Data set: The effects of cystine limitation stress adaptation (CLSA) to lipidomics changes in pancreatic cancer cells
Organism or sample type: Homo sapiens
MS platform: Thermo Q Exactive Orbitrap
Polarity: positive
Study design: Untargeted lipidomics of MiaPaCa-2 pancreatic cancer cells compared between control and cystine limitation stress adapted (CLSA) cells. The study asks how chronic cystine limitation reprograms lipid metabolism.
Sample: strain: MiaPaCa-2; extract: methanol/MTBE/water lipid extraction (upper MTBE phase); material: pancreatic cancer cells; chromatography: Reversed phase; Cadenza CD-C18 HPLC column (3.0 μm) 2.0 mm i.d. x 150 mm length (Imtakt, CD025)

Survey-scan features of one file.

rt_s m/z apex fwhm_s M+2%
1452 393.2681 5.4e5 45 -
1452 332.1706 4.0e5 47 -
1452 320.2435 4.0e5 32 -
1452 422.2392 3.9e5 38 -
1452 342.2642 3.8e5 75 -
1452 314.1963 3.8e5 29 -
1456 360.2382 2.0e6 165 -
1456 378.2489 1.7e6 111 -
1456 278.1600 1.4e6 177 -
1456 478.3016 1.2e6 165 -
1456 308.2069 9.6e5 70 -
1456 834.6367 9.5e5 30 -
1456 244.1909 9.2e5 73 -
1456 388.2333 7.1e5 42 -
1456 478.3899 6.3e5 45 -
1456 272.1858 5.1e5 68 -
1456 404.2284 4.9e5 96 -
1456 334.2590 4.4e5 51 -
1456 438.2702 4.4e5 38 -
1456 478.2653 4.4e5 47 -
1456 286.1652 4.3e5 23 -
1456 331.0024 4.0e5 45 -
1456 390.2125 4.0e5 33 -
1459 795.4758 5.8e6 13 -
1459 823.5070 4.7e6 13 -
1459 809.4910 4.2e6 13 -
1459 632.6344 3.7e6 13 -
1459 318.1913 3.2e6 72 -
1459 828.6835 3.1e6 10 -
1459 733.7551 2.7e6 13 -
1459 986.7513 2.5e6 13 -
1459 420.2595 2.2e6 118 -
1459 806.6488 1.8e6 16 -
1459 306.1912 1.7e6 101 -
1459 336.2018 1.6e6 66 -
1459 341.3045 1.2e6 17 -
1459 348.2018 1.1e6 67 -
1459 227.2483 1.1e6 54 -
1459 452.2496 1.1e6 60 -
1459 230.2117 9.7e5 26 -
1459 360.2018 9.1e5 13 -
1459 418.2439 9.0e5 23 -
1459 302.1965 8.8e5 120 -
1459 199.2171 8.0e5 56 -
1459 216.1597 7.9e5 80 -
1459 374.2176 7.7e5 45 -
1459 420.3326 7.4e5 20 -
1459 185.2015 6.4e5 17 -
1459 510.2919 6.2e5 23 -
1459 183.1018 6.1e5 89 -
1459 143.1544 6.1e5 26 -
1459 227.1279 6.0e5 20 -
1459 377.2371 6.0e5 23 -
1459 344.2069 5.8e5 44 -
1459 434.2390 5.8e5 86 -
1459 302.1601 5.8e5 38 -
1459 188.2286 5.5e5 45 -
1462 846.6224 4.8e6 13 -
1462 670.6349 4.8e6 13 -
1462 334.1862 4.8e6 72 -
1462 684.6504 4.6e6 17 -
1462 671.6387 3.5e6 13 -
1462 322.1862 3.0e6 54 -
1462 383.3310 2.8e6 13 -
1462 313.2732 2.6e6 13 -
1462 619.5275 2.5e6 17 -
1462 213.2326 1.9e6 45 -
1462 380.2282 1.4e6 55 -
1462 272.1494 1.2e6 33 -
1462 216.1960 1.1e6 64 -
1462 322.2226 1.0e6 67 -
1462 436.2912 9.7e5 75 -
1462 494.2967 8.9e5 45 -
1462 379.2161 8.9e5 48 -
1462 246.1702 7.8e5 80 -
1462 292.1757 6.9e5 84 -
1462 188.1647 6.1e5 10 -
1462 462.2704 5.9e5 38 -
1462 350.2175 5.7e5 29 -
1462 272.2585 3.4e5 29 -
1462 376.1968 3.4e5 32 -
1462 318.2642 3.3e5 65 -
1465 537.5240 3.6e6 13 -
1465 800.6527 2.8e6 17 -
1465 577.5170 2.0e6 13 -
1465 320.2070 1.9e6 30 -
1465 332.2070 1.6e6 104 -
1465 262.1651 1.6e6 78 -
1465 358.2590 1.1e6 125 -
1465 400.2696 9.6e5 75 -
1465 406.2440 8.5e5 75 -
1465 508.3124 8.3e5 50 -
1465 1195.1145 8.0e5 13 -
1465 316.1757 7.2e5 93 -
1465 320.1706 6.2e5 16 -
1469 682.6354 4.5e6 16 -
1469 710.6665 3.9e6 13 -
1469 696.6507 3.3e6 19 -
1469 814.6329 2.6e6 13 -
1469 608.5983 1.8e6 13 -
1469 419.2838 1.2e6 83 -
1469 605.5484 7.1e5 20 -
1469 241.2640 5.7e5 28 -
1469 594.3853 5.4e5 31 -
1469 330.1913 4.6e5 45 -
1469 352.1969 4.4e5 99 -
1469 223.0967 4.4e5 54 -
1472 645.5433 2.1e6 15 -
1472 420.2962 1.4e6 167 -
1472 449.2943 7.2e5 79 -
1472 372.2384 6.8e5 44 -
1472 366.2491 6.1e5 48 -
1472 380.2646 4.9e5 77 -
1472 384.2749 4.1e5 22 -
1472 141.0911 3.9e5 45 -
1472 546.3642 3.9e5 25 -
1472 144.1384 3.4e5 42 -
1475 836.6527 1.5e6 12 -
1475 422.2754 1.1e6 114 -
1475 750.6984 7.6e5 22 -
1475 444.2961 5.8e5 84 -
1475 226.2279 5.2e5 32 -
1475 158.1541 4.8e5 92 -
1475 534.3645 4.6e5 32 -
1475 370.2590 4.6e5 96 -
1475 552.3386 4.1e5 22 -
1475 492.2808 4.1e5 44 -
1475 494.3329 4.0e5 31 -
1477 418.2802 4.5e6 114 -
1477 462.3065 3.5e6 118 -
1477 376.2332 2.4e6 114 -
1477 434.2753 2.2e6 75 -
1477 402.2853 2.1e6 219 -
1477 388.2695 2.1e6 215 -
1477 390.2489 1.9e6 115 -
1477 774.6378 1.8e6 19 -
1477 348.2383 1.7e6 121 -
1477 808.6219 1.5e6 12 -
1477 492.3172 1.4e6 93 -
1477 464.3228 1.3e6 77 -
1477 334.2226 1.2e6 80 -
1477 536.3437 1.1e6 118 -
1477 450.2703 9.6e5 51 -
1477 302.2328 8.4e5 133 -
1477 464.2860 8.3e5 25 -
1477 450.3067 7.9e5 74 -
1477 404.3011 7.8e5 61 -
1477 358.2224 7.6e5 56 -
1477 274.2014 7.5e5 34 -
1477 330.2641 6.6e5 58 -
1477 448.2546 6.5e5 22 -
1477 550.3597 5.6e5 22 -
1477 356.2797 4.7e5 45 -
1477 520.3124 4.2e5 22 -
1477 365.2372 4.1e5 54 -
1477 379.2524 4.1e5 64 -
1477 465.3776 4.1e5 22 -
1477 466.3019 4.1e5 54 -
1477 479.3055 4.0e5 54 -
1477 347.2624 3.9e5 29 -
1477 538.3594 3.9e5 35 -
1477 396.2233 3.8e5 69 -
1477 388.3061 3.6e5 71 -
1477 171.1857 3.4e5 57 -
1477 165.0912 3.4e5 79 -
1477 564.3751 3.3e5 48 -
1481 619.5278 4.1e6 12 -
1481 822.6742 4.0e6 15 -
1481 390.2852 2.4e6 167 -
1481 330.2277 1.1e6 161 -
1481 316.2121 9.9e5 103 -
1481 946.7263 8.6e5 19 -
1481 356.2434 8.1e5 77 -
1481 848.6886 8.0e5 16 -
1481 432.2596 7.4e5 73 -
1481 655.5994 7.3e5 12 -
1481 518.3335 6.3e5 22 -
1481 361.2419 4.9e5 22 -
1481 534.3282 4.7e5 76 -
1481 276.2171 4.5e5 31 -
1481 272.2222 4.5e5 96 -
1481 392.3007 4.4e5 70 -
1481 344.2797 3.9e5 19 -
1481 258.2067 3.6e5 29 -
1481 422.3263 3.5e5 29 -
1484 960.7352 5.8e6 13 -
1484 824.6998 4.8e6 13 -
1484 920.7112 3.7e6 16 23
1484 789.6851 3.3e6 13 -
1484 406.2803 2.8e6 167 -
1484 448.2908 2.8e6 118 -
1484 432.2959 2.2e6 161 -
1484 350.2539 1.7e6 115 -
1484 476.3223 1.4e6 167 -
1484 786.6379 1.3e6 19 -
1484 416.3011 7.8e5 89 -
1484 474.3068 7.4e5 61 -
1484 504.3174 6.0e5 67 -
1484 348.2747 5.8e5 29 -
1484 235.2382 4.9e5 74 -
